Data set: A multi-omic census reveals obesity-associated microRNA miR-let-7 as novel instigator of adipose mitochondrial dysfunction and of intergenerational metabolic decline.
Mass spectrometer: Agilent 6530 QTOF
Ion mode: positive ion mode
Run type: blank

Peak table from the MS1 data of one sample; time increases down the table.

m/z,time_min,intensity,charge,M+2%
139.965,3.45,1.7e3,-,-
140.964,3.45,1.1e3,-,-
156.046,3.46,1.6e3,-,-
142.962,3.46,1.6e3,-,-
122.143,3.46,8.3e2,-,-
166.087,3.47,1.6e3,-,-
109.949,3.47,8.2e2,-,-
321.141,3.47,1.2e3,-,-
91.506,3.48,1.6e3,-,-
132.003,3.48,1.2e3,-,-
123.061,3.48,9.6e2,-,-
197.998,3.48,8.9e2,-,-
944.994,3.49,1.1e3,-,-
138.092,3.49,8.4e2,-,-
186.974,3.49,7.8e2,-,-
287.888,3.51,8.8e2,-,-
140.962,3.51,1.4e3,-,-
145.038,3.52,1.2e3,-,-
143.994,3.52,1.2e3,-,-
207.984,3.52,1.3e3,-,-
224.129,3.53,1.4e3,-,-
158.106,3.53,8.1e2,-,-
199.992,3.53,7.8e2,-,-
183.986,3.54,1.2e3,-,-
195.123,3.54,1.5e3,-,-
123.055,3.54,1.2e3,-,-
419.313,3.54,8.4e2,-,-
146.072,3.54,8.3e2,-,-
110.014,3.55,2.0e3,-,-
284.135,3.55,1.6e3,-,-
130.045,3.55,1.3e3,-,-
60.986,3.55,8.5e2,-,-
159.968,3.55,1.9e3,-,-
181.988,3.55,1.5e3,-,-
136.051,3.56,3.6e3,-,-
289.092,3.56,2.1e3,-,-
327.047,3.56,2.1e3,-,-
239.088,3.56,1.8e3,-,-
179.033,3.56,1.4e3,-,-
159.971,3.56,1.2e3,-,-
143.959,3.56,8.7e2,-,-
343.083,3.56,3.2e3,-,-
413.264,3.56,1.5e3,-,-
379.053,3.56,1.1e3,-,-
694.137,3.56,8.1e2,-,-
257.096,3.57,1.4e3,-,-
197.998,3.57,9.3e2,-,-
60.049,3.58,9.0e2,-,-
199.074,3.58,8.4e2,-,-
151.093,3.59,1.2e3,-,-
124.089,3.59,1.1e3,-,-
152.028,3.59,8.1e2,-,-
142.054,3.59,1.0e3,-,-
355.077,3.60,2.1e3,-,-
184.983,3.60,1.1e3,-,-
173.493,3.60,8.3e2,-,-
287.887,3.60,8.3e2,-,-
116.070,3.60,2.7e3,-,-
402.978,3.60,1.6e3,-,-
176.094,3.60,1.5e3,-,-
113.963,3.60,9.9e2,-,-
143.131,3.60,8.4e2,-,-
201.996,3.61,2.5e3,-,-
156.042,3.61,1.6e3,-,-
176.092,3.61,1.6e3,-,-
214.047,3.61,1.5e3,-,-
194.006,3.61,1.3e3,-,-
200.994,3.61,1.1e3,-,-
179.128,3.62,9.8e2,-,-
109.076,3.62,9.7e2,-,-
180.992,3.62,9.5e2,-,-
136.055,3.63,1.5e3,-,-
142.963,3.63,1.2e3,-,-
132.101,3.63,1.2e3,-,-
419.316,3.63,9.9e2,-,-
207.985,3.63,1.7e3,-,-
146.069,3.64,8.9e2,-,-
69.995,3.64,7.9e2,-,-
230.101,3.65,2.4e3,-,-
208.127,3.65,1.4e3,-,-
181.984,3.65,1.0e3,-,-
247.058,3.65,3.2e3,-,-
226.128,3.65,2.7e3,1,-
81.938,3.65,2.5e3,-,-
334.185,3.65,1.7e3,-,-
158.103,3.65,8.6e2,-,-
257.970,3.67,7.8e2,-,-
145.039,3.68,1.0e3,-,-
122.141,3.68,9.3e2,-,-
209.103,3.68,8.7e2,-,-
263.076,3.68,2.6e3,-,-
143.958,3.68,9.2e2,-,-
109.949,3.68,8.3e2,-,-
199.991,3.69,9.3e2,-,-
287.891,3.69,7.7e2,-,-
159.005,3.70,2.2e3,-,-
82.023,3.70,1.1e3,-,-
89.010,3.70,1.1e3,-,-
208.132,3.70,1.3e3,-,-
124.085,3.71,1.1e3,-,-
143.994,3.71,8.6e2,-,-
123.056,3.71,1.2e3,-,-
247.943,3.71,8.2e2,-,-
144.981,3.72,1.1e3,-,-
109.945,3.72,1.1e3,-,-
199.028,3.72,1.1e3,-,-
224.126,3.72,8.5e2,-,-
149.107,3.73,2.3e3,-,-
318.094,3.73,1.9e3,-,-
195.994,3.74,1.8e3,-,-
142.962,3.74,1.2e3,-,-
109.076,3.75,9.9e2,-,-
45.035,3.75,1.3e3,-,-
125.026,3.75,1.2e3,-,-
107.072,3.75,8.1e2,-,-
89.060,3.76,3.1e3,-,-
117.039,3.76,2.2e3,-,-
177.112,3.76,2.0e3,-,-
196.238,3.76,1.2e3,-,-
279.074,3.76,3.3e3,-,-
151.095,3.76,1.6e3,-,-
136.060,3.76,1.0e3,-,-
419.315,3.76,8.2e2,-,-
240.180,3.77,1.2e3,-,-
274.126,3.77,1.7e3,-,-
191.090,3.78,3.5e3,-,-
461.160,3.78,3.3e3,-,-
293.056,3.78,1.9e3,-,-
124.028,3.78,1.8e3,-,-
103.038,3.78,1.5e3,-,-
447.181,3.78,1.2e3,-,-
619.114,3.78,3.2e3,1,-
613.100,3.78,8.1e2,-,-
417.060,3.79,3.7e3,1,-
269.039,3.79,2.9e3,-,-
387.104,3.79,2.6e3,-,-
176.126,3.79,1.2e3,-,-
302.122,3.79,3.2e3,-,-
242.101,3.79,3.0e3,-,-
90.508,3.79,3.0e3,-,-
201.047,3.79,1.3e3,-,-
139.967,3.79,1.1e3,-,-
116.071,3.79,1.0e3,-,-
190.142,3.79,8.3e2,-,-
263.074,3.80,2.2e3,-,-
944.995,3.80,1.0e3,-,-
158.104,3.80,8.9e2,-,-
198.000,3.80,8.2e2,-,-
136.053,3.81,2.6e3,-,-
199.995,3.81,8.6e2,-,-
96.961,3.81,8.4e2,-,-
263.077,3.81,2.6e3,1,-
159.005,3.81,1.8e3,-,-
378.205,3.81,1.4e3,-,-
102.125,3.81,1.4e3,-,-
378.131,3.81,9.5e2,-,-
341.193,3.81,9.4e2,-,-
694.139,3.81,8.7e2,-,-
159.968,3.82,1.5e3,-,-
272.171,3.82,1.2e3,-,-
333.114,3.82,2.6e3,-,-
90.009,3.82,2.3e3,-,-
399.105,3.82,1.8e3,-,-
60.046,3.82,1.4e3,-,-
72.987,3.82,9.4e2,-,-
142.055,3.82,8.6e2,-,-
944.993,3.82,8.5e2,-,-
399.099,3.83,1.6e3,-,-
184.985,3.83,1.4e3,-,-
124.084,3.83,1.1e3,-,-
60.986,3.83,8.0e2,-,-
194.120,3.83,1.5e3,-,-
109.944,3.83,1.0e3,-,-
123.059,3.84,1.3e3,-,-
183.985,3.84,8.9e2,-,-
149.987,3.84,1.5e3,-,-
115.083,3.84,8.1e2,-,-
374.143,3.85,8.8e2,-,-
200.994,3.85,8.7e2,-,-
122.964,3.86,2.7e3,-,-
207.985,3.86,1.5e3,-,-
139.964,3.86,1.5e3,-,-
376.160,3.87,7.9e2,-,-
122.144,3.87,9.7e2,-,-
224.126,3.87,7.8e2,-,-
106.086,3.88,3.3e3,-,-
275.102,3.88,2.9e3,-,-
223.991,3.88,2.3e3,-,-
301.124,3.88,1.5e3,-,-
199.143,3.88,3.8e3,1,-
201.074,3.88,2.9e3,-,-
183.989,3.88,1.1e3,-,-
419.313,3.88,1.0e3,-,-
157.084,3.89,3.5e3,-,-
173.077,3.89,1.5e3,-,-
144.980,3.89,1.3e3,-,-
196.123,3.89,1.0e3,-,-
124.087,3.89,9.7e2,-,-
181.988,3.89,9.5e2,-,-
247.941,3.90,8.9e2,-,-
